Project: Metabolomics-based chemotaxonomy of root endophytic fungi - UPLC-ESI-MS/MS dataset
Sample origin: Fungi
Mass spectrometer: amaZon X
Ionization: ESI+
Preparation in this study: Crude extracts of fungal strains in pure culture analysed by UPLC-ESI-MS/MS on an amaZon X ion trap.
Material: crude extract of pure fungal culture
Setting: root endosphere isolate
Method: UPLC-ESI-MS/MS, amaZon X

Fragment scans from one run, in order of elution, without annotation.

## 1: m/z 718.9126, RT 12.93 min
[232.1303, 14] [246.1226, 4] [264.1386, 2] [364.2159, 96] [365.2178, 24] [366.1989, 4]
[378.2036, 44] [379.2391, 12] [380.1673, 3] [382.1805, 6] [396.2552, 3] [477.2895, 18]
[478.3513, 4] [491.2989, 39] [492.2704, 7] [493.3372, 3] [591.3262, 53] [592.3333, 10]
[605.3240, 100] [606.2936, 27] [607.2991, 5]

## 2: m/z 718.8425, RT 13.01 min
[232.1193, 11] [246.1010, 4] [250.1587, 9] [264.1062, 3] [364.1758, 99] [365.1731, 26]
[366.2166, 7] [378.1820, 36] [379.2349, 11] [380.1891, 4] [382.0879, 4] [396.2478, 5]
[477.2629, 16] [478.2562, 5] [491.2816, 35] [492.3676, 8] [509.2996, 3] [591.2971, 47]
[592.3188, 14] [605.3163, 100] [606.3456, 26] [607.2833, 7]

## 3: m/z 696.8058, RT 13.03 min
[200.1049, 5] [210.1117, 100] [211.2063, 14] [214.0506, 6] [224.1556, 80] [225.1592, 5]
[228.1469, 73] [229.1620, 14] [242.1948, 37] [243.1458, 5] [427.1364, 11] [455.3423, 15]
[469.3537, 21] [470.2566, 13] [471.1294, 5] [473.2042, 7] [487.3011, 9] [555.4309, 5]
[583.3694, 46] [584.3580, 18] [668.4052, 18] [669.4097, 9]

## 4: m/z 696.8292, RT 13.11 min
[199.8705, 4] [210.1147, 85] [211.1507, 10] [214.2271, 4] [224.1483, 100] [225.1634, 12]
[228.1390, 72] [229.1172, 5] [242.1586, 41] [296.1289, 4] [356.2484, 4] [427.3530, 5]
[455.2756, 14] [456.3183, 7] [469.2482, 24] [470.2738, 8] [569.3079, 14] [583.2583, 52]
[584.2975, 14] [668.3976, 20] [669.3712, 10] [691.3166, 4]

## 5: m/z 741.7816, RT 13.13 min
[210.1424, 9] [224.1927, 12] [228.1197, 3] [242.1400, 2] [469.3319, 3] [583.3940, 2]
[696.3884, 100] [697.3740, 31] [698.3436, 3]

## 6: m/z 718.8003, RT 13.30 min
[232.1328, 10] [246.1211, 6] [250.1073, 3] [364.2274, 41] [365.2310, 11] [378.2043, 75]
[379.1922, 16] [396.2079, 8] [477.2281, 11] [478.2528, 2] [491.2645, 24] [492.2274, 5]
[591.3093, 3] [605.3140, 100] [606.3041, 28] [607.2429, 4]

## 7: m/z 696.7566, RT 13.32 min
[200.0956, 10] [210.1357, 100] [211.0668, 10] [214.1317, 14] [224.1850, 91] [225.1206, 16]
[228.1370, 75] [229.1335, 11] [242.1176, 46] [282.2270, 4] [356.2005, 4] [427.3811, 5]
[455.3025, 18] [469.0884, 6] [469.2701, 12] [470.3475, 6] [555.2979, 5] [569.3658, 5]
[583.3046, 52] [584.3159, 25] [653.3350, 5] [668.3542, 33]

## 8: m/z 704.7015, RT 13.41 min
[232.1478, 14] [233.1474, 2] [250.0718, 4] [350.1766, 4] [364.2187, 100] [365.1844, 24]
[366.1727, 3] [382.2396, 7] [433.3683, 2] [477.2618, 32] [478.2527, 8] [479.2582, 2]
[591.3198, 99] [592.2874, 27] [593.3832, 4] [669.4482, 3] [696.3276, 2]

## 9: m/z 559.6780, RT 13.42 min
[184.1697, 4] [239.0575, 5] [320.9568, 4] [405.0723, 5] [426.3662, 4] [427.3600, 4]
[439.3462, 100] [440.4113, 26] [441.3419, 4] [455.2829, 4] [456.4208, 4] [467.1676, 5]
[471.2532, 5] [479.3286, 46] [480.2769, 8] [513.0250, 4] [517.1379, 4] [518.6876, 5]
[526.2395, 4] [540.3218, 12] [541.3546, 8] [543.2317, 7]

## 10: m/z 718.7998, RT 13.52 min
[232.1529, 9] [246.1427, 5] [250.0923, 3] [264.1367, 3] [364.2017, 46] [365.1759, 14]
[378.2162, 63] [379.1988, 18] [382.1890, 3] [392.2346, 5] [396.2539, 5] [477.1990, 14]
[491.2625, 20] [492.2387, 6] [493.2392, 3] [591.2874, 8] [605.3206, 100] [606.3074, 28]
[607.2817, 4] [661.3505, 3] [672.6125, 2] [688.5624, 2]

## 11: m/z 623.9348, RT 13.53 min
[305.2248, 12] [307.2852, 7] [323.3062, 18] [331.2949, 13] [332.2466, 7] [333.2780, 16]
[349.2989, 97] [350.2032, 11] [351.2657, 89] [352.3962, 12] [367.3014, 35] [369.2565, 29]
[370.2498, 7] [377.3034, 14] [395.1941, 8] [395.4457, 15] [435.3445, 10] [545.3557, 15]
[586.3075, 7] [605.4511, 100] [606.4496, 23] [607.3627, 13]

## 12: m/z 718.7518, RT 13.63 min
[232.1210, 10] [233.1905, 2] [246.1652, 7] [250.2041, 4] [364.2093, 55] [365.1993, 11]
[378.1931, 66] [379.2255, 15] [380.2352, 4] [382.1941, 7] [392.2180, 4] [396.2588, 4]
[477.2744, 10] [491.2303, 15] [492.2183, 3] [591.2805, 11] [605.2990, 100] [606.3065, 18]
[607.2903, 6] [672.6002, 3] [674.3621, 3] [688.5540, 8]

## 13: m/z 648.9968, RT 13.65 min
[239.1211, 2] [337.1424, 3] [347.2078, 3] [349.2838, 15] [350.2394, 3] [367.3176, 4]
[377.3333, 5] [385.2855, 2] [441.3539, 4] [462.1560, 3] [527.3500, 100] [528.3550, 34]
[529.3503, 6] [543.3271, 3] [567.3319, 11] [568.3519, 4] [591.2925, 3] [601.4599, 5]
[618.2489, 4] [631.4577, 5] [632.3089, 3] [647.2937, 27]

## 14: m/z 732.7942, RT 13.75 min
[232.1069, 5] [246.1556, 13] [264.0688, 3] [364.2147, 34] [365.1729, 6] [378.2302, 100]
[379.2279, 24] [392.1995, 27] [393.2734, 6] [396.2109, 5] [491.2366, 22] [492.2703, 4]
[505.3468, 12] [506.3187, 4] [591.2927, 4] [605.3004, 58] [606.3351, 12] [607.2710, 3]
[615.3348, 4] [619.3494, 86] [620.3884, 21] [621.3307, 5]

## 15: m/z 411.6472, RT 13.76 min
[157.1079, 18] [161.1039, 17] [163.1852, 18] [173.2056, 18] [175.0110, 19] [191.0152, 17]
[211.1406, 25] [215.2227, 17] [225.1594, 19] [251.1643, 22] [257.1028, 16] [267.1194, 21]
[269.2305, 34] [283.1185, 47] [285.1346, 50] [287.1351, 40] [353.2652, 32] [354.3121, 29]
[365.2122, 16] [392.1143, 21] [393.2914, 100] [394.2030, 49]

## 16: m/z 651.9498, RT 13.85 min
[263.1791, 3] [331.1815, 5] [331.3998, 4] [333.2209, 7] [334.3826, 4] [335.3579, 8]
[336.2928, 4] [351.2812, 45] [352.2511, 6] [359.3233, 13] [360.2964, 6] [369.2871, 13]
[377.3183, 100] [378.2903, 32] [379.3429, 9] [395.2876, 40] [396.2811, 13] [397.2649, 3]
[615.6934, 4] [633.4688, 45] [634.4993, 7] [635.6023, 5]

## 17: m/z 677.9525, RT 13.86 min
[331.3274, 8] [332.2991, 4] [335.4099, 5] [336.2530, 3] [359.3085, 19] [360.3754, 10]
[361.2854, 2] [377.3005, 100] [378.2872, 30] [379.3177, 5] [395.2976, 34] [396.2684, 7]
[397.3570, 4] [641.5739, 4] [659.5261, 39] [660.5284, 12] [661.5364, 3] [667.0219, 2]

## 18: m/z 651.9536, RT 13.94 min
[305.2875, 7] [309.3728, 7] [331.3524, 5] [333.3622, 18] [334.2751, 3] [335.3407, 4]
[351.3212, 100] [352.3165, 24] [353.3211, 5] [359.3378, 15] [360.3641, 3] [369.3195, 34]
[370.2871, 7] [377.3144, 74] [378.3009, 19] [379.3770, 5] [395.2914, 27] [396.3820, 5]
[397.3434, 3] [615.3356, 4] [633.4811, 77] [634.4883, 19]

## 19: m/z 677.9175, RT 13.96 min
[331.2590, 6] [332.3431, 4] [335.2913, 5] [359.3181, 23] [360.3736, 4] [377.3120, 100]
[378.3037, 26] [379.3036, 6] [395.3051, 38] [396.3215, 9] [397.3123, 3] [413.3457, 2]
[563.2515, 2] [659.5081, 42] [660.4594, 10]

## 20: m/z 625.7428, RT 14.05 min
[305.3346, 5] [309.2723, 3] [333.2666, 12] [334.2235, 4] [351.2808, 100] [352.2710, 23]
[353.2454, 2] [369.3230, 35] [370.2897, 10] [607.4801, 37] [608.4146, 12]

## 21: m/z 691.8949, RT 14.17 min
[331.2927, 7] [350.1639, 51] [351.1418, 13] [359.3406, 10] [364.1912, 25] [373.2647, 24]
[377.3298, 62] [378.4315, 10] [391.3576, 82] [392.3463, 21] [395.2618, 28] [409.3401, 34]
[437.3025, 11] [463.2130, 34] [477.3132, 12] [505.2528, 22] [571.4270, 28] [577.2933, 100]
[578.2614, 18] [673.5656, 38] [674.4509, 21] [690.3351, 21]

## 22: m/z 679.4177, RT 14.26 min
[263.2366, 3] [331.4024, 10] [333.3326, 6] [335.3152, 4] [337.2811, 4] [351.2402, 5]
[359.3323, 29] [360.3675, 5] [361.3279, 17] [377.3080, 100] [378.3109, 27] [379.3320, 57]
[380.3627, 11] [395.3156, 26] [396.2870, 7] [397.3224, 13] [398.3397, 6] [643.6188, 5]
[659.5039, 3] [660.6176, 3] [661.4951, 43] [662.5583, 13]

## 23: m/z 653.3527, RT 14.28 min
[210.1755, 3] [305.3415, 9] [333.3222, 18] [334.3186, 6] [337.3580, 6] [351.2672, 100]
[352.2828, 18] [353.3173, 4] [361.3609, 15] [369.3561, 31] [370.2233, 5] [377.3108, 8]
[379.3024, 54] [380.3102, 12] [397.3082, 20] [541.5604, 3] [617.5208, 6] [633.5198, 8]
[634.2373, 3] [635.5040, 36] [636.3110, 8] [636.5743, 4]

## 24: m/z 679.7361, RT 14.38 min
[333.3213, 11] [334.3452, 7] [335.3129, 7] [337.1937, 9] [351.2079, 11] [359.2717, 17]
[361.3965, 15] [362.2911, 9] [377.2770, 85] [378.2539, 26] [379.3282, 100] [380.3302, 18]
[395.2838, 37] [396.3151, 11] [397.2954, 22] [450.3372, 6] [563.1766, 6] [564.1842, 10]
[565.2830, 5] [661.5281, 52] [662.4533, 18] [677.3750, 25]

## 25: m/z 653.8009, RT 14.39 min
[210.1678, 20] [305.2629, 10] [310.3201, 7] [333.2855, 23] [334.3372, 13] [351.2929, 100]
[352.2982, 34] [369.2957, 21] [377.2874, 26] [378.4568, 14] [379.3227, 65] [380.3857, 12]
[396.3265, 9] [397.2951, 15] [469.3845, 15] [618.4725, 7] [621.2907, 12] [634.3948, 23]
[634.6333, 7] [635.4576, 73] [636.4961, 20] [651.4820, 7]

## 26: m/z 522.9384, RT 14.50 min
[197.0829, 6] [255.1626, 12] [270.2995, 95] [271.2283, 11] [294.0162, 5] [296.2239, 6]
[298.3276, 100] [322.2019, 9] [350.2504, 5] [362.9920, 6] [449.2598, 6] [459.3159, 5]
[461.2120, 5] [463.2933, 14] [464.3190, 7] [465.3037, 23] [467.1399, 6] [477.3564, 12]
[478.3779, 6] [503.2383, 8] [505.3227, 11] [506.4648, 6]

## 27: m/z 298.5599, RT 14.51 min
[111.0837, 8] [116.0847, 18] [117.1155, 17] [138.9909, 40] [185.0840, 12] [214.0844, 16]
[219.1469, 10] [227.1817, 100] [234.1783, 16] [240.1156, 12] [247.1778, 8] [254.0864, 12]
[254.3068, 9] [255.0532, 34] [264.1154, 9] [267.1331, 31] [269.1791, 9] [278.1736, 28]
[279.1355, 78] [280.1783, 17] [280.9589, 19] [288.8033, 20]

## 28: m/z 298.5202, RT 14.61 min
[135.1154, 17] [137.1779, 36] [164.1153, 21] [180.1453, 10] [182.9904, 30] [219.1776, 18]
[220.2092, 57] [237.0528, 31] [241.3035, 14] [245.1764, 11] [247.1862, 99] [253.0821, 43]
[253.3052, 51] [263.0528, 31] [265.0783, 100] [268.2411, 15] [270.3346, 28] [279.1465, 32]
[280.0537, 53] [280.3073, 58] [281.1139, 10] [282.8973, 15]

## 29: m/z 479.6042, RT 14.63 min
[191.9942, 44] [195.1168, 22] [197.0786, 100] [198.0574, 18] [217.9787, 14] [239.1381, 15]
[247.9390, 12] [265.1378, 13] [285.9682, 11] [312.0453, 14] [335.0964, 11] [354.0991, 42]
[356.1139, 12] [433.3447, 12] [435.3127, 14] [448.4410, 10] [457.8219, 21] [458.4185, 11]
[460.2309, 29] [461.3455, 30] [462.2932, 20] [463.2683, 15]

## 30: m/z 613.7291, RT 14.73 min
[257.0306, 12] [295.2256, 10] [325.1266, 11] [371.3009, 15] [372.2619, 15] [393.1490, 23]
[415.2191, 12] [417.3043, 21] [429.3688, 24] [446.1667, 9] [461.2738, 43] [551.2626, 22]
[553.2727, 14] [557.3190, 10] [567.3177, 25] [568.3041, 36] [582.2822, 21] [583.3229, 100]
[584.1758, 18] [584.3782, 12] [585.2543, 17] [596.4158, 11]

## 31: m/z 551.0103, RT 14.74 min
[183.0743, 2] [287.0726, 3] [293.0975, 3] [296.3618, 5] [298.3588, 100] [341.1801, 5]
[377.3092, 3] [393.1107, 5] [425.2707, 4] [461.2903, 3] [465.2605, 5] [489.0529, 2]
[491.4646, 4] [505.1067, 3] [531.2747, 2] [532.3074, 4] [533.3870, 3] [535.3513, 38]

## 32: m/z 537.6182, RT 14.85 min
[197.0781, 13] [213.0924, 7] [239.1616, 2] [255.1387, 100] [256.1276, 9] [257.0805, 3]
[311.1467, 2] [383.1654, 2] [409.1782, 2] [476.3637, 2] [491.3044, 11] [492.3416, 2]
[494.3736, 6] [518.3843, 5] [519.2421, 2] [520.3330, 4]

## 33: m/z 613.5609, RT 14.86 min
[210.1172, 18] [253.0432, 22] [353.2986, 21] [354.9959, 29] [356.1161, 29] [357.0471, 69]
[371.1797, 100] [408.1618, 19] [415.2419, 44] [554.3263, 19] [567.3513, 27] [568.4246, 29]
[569.2751, 19] [577.4323, 22] [582.1757, 22] [583.2963, 28] [585.1659, 24] [594.2867, 27]
[595.4261, 46] [596.5676, 26] [597.3896, 29] [611.4202, 21]

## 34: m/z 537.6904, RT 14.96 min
[197.0674, 11] [198.0721, 3] [212.9911, 4] [255.1325, 100] [256.0891, 16] [270.8977, 2]
[364.0974, 3] [417.0849, 2] [425.2775, 2] [491.4291, 6] [492.3258, 3] [493.3611, 3]
[497.2630, 27]

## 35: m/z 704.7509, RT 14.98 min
[232.1197, 11] [250.0867, 3] [364.1919, 93] [365.1693, 24] [366.1810, 3] [382.1782, 7]
[477.2496, 25] [478.2364, 6] [591.2822, 100] [592.2586, 19] [593.2277, 4]

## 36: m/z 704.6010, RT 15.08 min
[210.1486, 2] [232.1315, 15] [250.1324, 5] [364.1858, 100] [365.2224, 24] [366.1890, 3]
[382.1530, 7] [383.2137, 4] [417.1894, 4] [477.2686, 25] [478.2977, 5] [503.2746, 3]
[591.3045, 98] [592.2888, 32] [593.2438, 2] [671.3760, 22] [672.3611, 7] [673.3904, 3]

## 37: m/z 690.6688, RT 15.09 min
[218.0311, 3] [232.1213, 9] [233.0643, 3] [250.1100, 3] [254.0991, 2] [350.1757, 64]
[351.2285, 12] [352.2042, 2] [364.1822, 35] [365.1836, 6] [368.2617, 3] [463.2486, 15]
[464.2904, 7] [477.3079, 14] [571.3745, 7] [577.2854, 100] [578.2708, 23] [579.2170, 5]
[673.3534, 2]

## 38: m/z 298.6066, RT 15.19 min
[113.1467, 54] [126.0557, 62] [150.1156, 46] [155.0209, 27] [184.0531, 13] [186.9479, 4]
[209.1433, 5] [237.8337, 7] [251.1147, 26] [252.7678, 100] [253.0661, 28] [254.1675, 51]
[261.2078, 10] [265.1780, 35] [268.1470, 17] [269.7539, 46] [279.1089, 51] [279.8745, 21]
[282.0529, 41]

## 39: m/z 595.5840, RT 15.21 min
[213.0984, 4] [254.8381, 2] [255.0983, 29] [256.1150, 3] [271.1160, 17] [272.1400, 3]
[273.1111, 2] [311.2470, 3] [313.1796, 100] [314.1492, 12] [315.1526, 3] [509.1726, 3]
[576.3769, 6]

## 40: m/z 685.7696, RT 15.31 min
[196.2490, 34] [314.1163, 30] [391.0845, 20] [393.7101, 21] [405.1461, 23] [415.1783, 17]
[428.3972, 21] [439.2405, 31] [499.2093, 17] [500.0849, 20] [515.4213, 35] [518.5530, 17]
[640.3203, 100] [641.0536, 25] [641.3431, 31] [642.2719, 31] [666.4595, 28] [668.3123, 39]
[669.3788, 50] [680.4454, 19] [681.4937, 29] [683.4534, 34]

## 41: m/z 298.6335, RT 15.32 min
[111.1158, 17] [112.8660, 19] [126.0220, 31] [133.0863, 70] [155.1151, 20] [170.0216, 24]
[177.0566, 17] [180.0533, 22] [199.9598, 41] [200.9280, 16] [219.2405, 100] [242.1782, 26]
[247.3030, 72] [251.1714, 73] [252.8344, 20] [255.1921, 25] [261.1156, 42] [268.1780, 57]
[270.2750, 53] [279.1247, 73] [280.1720, 55] [280.9283, 77]

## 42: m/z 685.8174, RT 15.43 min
[197.1468, 15] [228.1632, 18] [409.1847, 24] [469.4283, 16] [515.3813, 52] [527.1802, 47]
[541.3029, 17] [589.3658, 37] [597.3461, 22] [598.2698, 13] [613.2411, 27] [615.5251, 15]
[616.4041, 28] [629.2299, 25] [640.2860, 100] [641.3239, 37] [666.4593, 15] [667.9876, 31]
[668.4164, 69] [669.2421, 38] [682.5753, 17] [683.3729, 52]

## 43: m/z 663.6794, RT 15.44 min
[218.1825, 2] [336.1650, 7] [449.3155, 3] [495.2457, 31] [496.2377, 23] [497.3459, 4]
[549.2562, 10] [550.3412, 4] [551.3265, 90] [552.2942, 39] [553.3254, 3] [607.3162, 100]
[608.3092, 30]

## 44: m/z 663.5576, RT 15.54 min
[218.1033, 4] [336.1438, 29] [337.1921, 4] [354.1813, 4] [449.2458, 11] [450.2656, 4]
[495.2578, 36] [496.2670, 18] [543.3847, 6] [549.2891, 35] [550.2858, 8] [551.3049, 99]
[552.2716, 33] [607.3254, 100] [608.3152, 40] [661.4066, 4]

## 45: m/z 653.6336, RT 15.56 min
[255.0823, 2] [271.1274, 9] [313.2035, 32] [314.2112, 4] [317.1800, 5] [329.1821, 24]
[330.2332, 3] [371.2045, 100] [372.2106, 16] [373.2266, 6] [483.2017, 2] [595.3645, 2]
[634.2441, 2] [635.3837, 3] [636.3700, 2] [651.4973, 4]

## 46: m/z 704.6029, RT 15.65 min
[232.1134, 14] [233.1007, 3] [250.1629, 5] [364.2165, 96] [365.1974, 28] [366.2139, 8]
[382.2261, 8] [383.2007, 2] [477.2407, 29] [478.2360, 7] [495.2362, 3] [591.3007, 100]
[592.2789, 24] [593.2344, 5]

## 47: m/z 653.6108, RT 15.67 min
[271.1133, 10] [313.1793, 40] [314.1902, 9] [317.0910, 11] [317.2574, 4] [329.1479, 25]
[330.1467, 5] [371.2314, 100] [372.2087, 24] [373.1903, 9] [377.2220, 4] [469.2810, 3]
[496.1289, 3] [541.1757, 3] [575.6400, 3] [595.4106, 4] [619.3993, 3] [621.3552, 4]
[633.4468, 3] [634.3694, 4] [635.4846, 5] [651.4425, 11]

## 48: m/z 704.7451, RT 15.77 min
[232.1494, 11] [250.1505, 3] [268.1633, 3] [364.2213, 100] [365.1821, 19] [366.1429, 5]
[382.2580, 7] [383.1789, 2] [477.2781, 36] [478.2315, 8] [479.2229, 2] [577.3091, 2]
[587.3572, 4] [591.2857, 89] [592.2506, 24] [593.3509, 5]

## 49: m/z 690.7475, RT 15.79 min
[218.1301, 7] [232.1475, 10] [233.1281, 4] [350.1742, 68] [351.2588, 11] [352.2085, 4]
[364.2062, 31] [365.2270, 9] [366.2054, 3] [368.1861, 8] [463.2429, 19] [464.2485, 8]
[477.2395, 13] [547.3981, 15] [548.4368, 12] [563.2662, 3] [571.4723, 6] [577.2906, 100]
[578.2738, 31] [579.2296, 7] [590.4020, 3] [688.5254, 3]

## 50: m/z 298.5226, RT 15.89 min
[100.0839, 19] [135.1154, 28] [139.0214, 37] [144.9594, 100] [146.9276, 20] [158.0846, 19]
[167.1019, 44] [169.0529, 56] [180.0220, 78] [185.0653, 84] [186.9092, 42] [199.2096, 50]
[212.0738, 40] [212.9906, 28] [236.8344, 23] [252.0536, 38] [254.2247, 59] [254.9592, 39]
[257.1469, 30] [269.2086, 32] [279.1332, 30] [281.2239, 31]

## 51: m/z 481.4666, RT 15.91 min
[325.2008, 15] [355.1929, 100] [356.2106, 21] [453.2332, 5]

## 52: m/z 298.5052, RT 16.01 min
[109.0523, 35] [125.0843, 45] [158.0139, 28] [170.1779, 45] [173.1142, 20] [178.9894, 30]
[186.9592, 46] [188.0219, 100] [191.8969, 33] [200.0211, 34] [212.0845, 50] [218.9899, 47]
[223.0208, 25] [234.2085, 11] [237.2732, 9] [244.9902, 47] [251.1741, 10] [278.9283, 21]

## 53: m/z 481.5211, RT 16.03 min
[226.1198, 3] [239.1967, 8] [251.2687, 2] [266.2881, 3] [272.2950, 3] [283.1587, 22]
[284.1854, 2] [325.2230, 20] [326.1115, 4] [341.1265, 4] [353.2296, 5] [355.1983, 100]
[356.2141, 19] [399.2603, 5] [435.2657, 6] [436.3526, 3] [437.2865, 6] [453.3015, 8]
[463.2377, 5] [464.3219, 7] [465.0037, 7] [465.3247, 23]

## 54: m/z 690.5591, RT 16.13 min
[218.1131, 5] [232.1471, 10] [336.1993, 3] [350.1650, 75] [351.1887, 15] [352.1743, 2]
[364.1833, 33] [365.1906, 7] [368.2258, 4] [463.2657, 25] [464.2535, 5] [477.2913, 11]
[478.3302, 2] [547.5470, 9] [548.4564, 4] [549.5107, 2] [563.3318, 5] [571.3164, 6]
[577.2805, 100] [578.2623, 23] [579.2574, 6] [688.3240, 3]

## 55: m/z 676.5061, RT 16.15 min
[218.1386, 9] [219.0838, 3] [232.1458, 4] [236.0790, 2] [336.1621, 41] [337.1215, 9]
[350.1666, 60] [351.1620, 13] [352.1658, 2] [354.1759, 5] [368.1681, 5] [449.2197, 15]
[463.2489, 23] [464.2100, 5] [549.2836, 8] [563.2764, 100] [564.2455, 28] [565.2349, 4]
[577.2871, 4] [639.4471, 2] [657.3350, 2] [659.4741, 3]

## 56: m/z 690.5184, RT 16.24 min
[218.1058, 3] [232.1271, 10] [250.1438, 3] [336.1823, 2] [350.1528, 64] [351.1667, 12]
[352.1664, 4] [364.1784, 33] [365.2278, 7] [368.1801, 9] [463.2483, 23] [464.2362, 5]
[477.2534, 11] [481.2507, 3] [547.5101, 10] [548.3730, 3] [563.2205, 4] [571.3585, 3]
[577.2938, 100] [578.2782, 22] [579.1812, 3] [688.3413, 5]

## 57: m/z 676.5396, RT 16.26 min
[218.1120, 11] [232.1138, 3] [336.1654, 44] [337.2054, 7] [350.1743, 70] [351.1905, 13]
[352.1644, 3] [354.1131, 4] [368.3110, 6] [449.2551, 12] [450.2089, 4] [463.2567, 28]
[464.2345, 3] [477.2579, 3] [481.3513, 4] [549.2732, 6] [563.2449, 100] [564.2789, 29]
[565.2351, 6] [577.2960, 3] [657.4739, 3] [658.4609, 5]

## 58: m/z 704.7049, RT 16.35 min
[232.1338, 11] [250.1137, 2] [350.1630, 3] [364.1918, 100] [365.2088, 15] [366.2177, 4]
[382.1758, 7] [477.2595, 31] [478.2370, 10] [495.2948, 3] [591.3042, 85] [592.2908, 20]
[604.2773, 2]

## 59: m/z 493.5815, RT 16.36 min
[269.1204, 15] [270.0255, 3] [381.2729, 100] [382.2534, 24]

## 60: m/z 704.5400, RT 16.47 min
[210.1314, 2] [232.1380, 11] [250.1558, 3] [350.1676, 4] [364.1969, 100] [365.2100, 22]
[366.2325, 3] [382.2326, 8] [419.1544, 5] [477.2614, 25] [478.2840, 4] [569.2754, 8]
[570.3922, 2] [591.3030, 69] [592.2530, 14] [593.2804, 3]
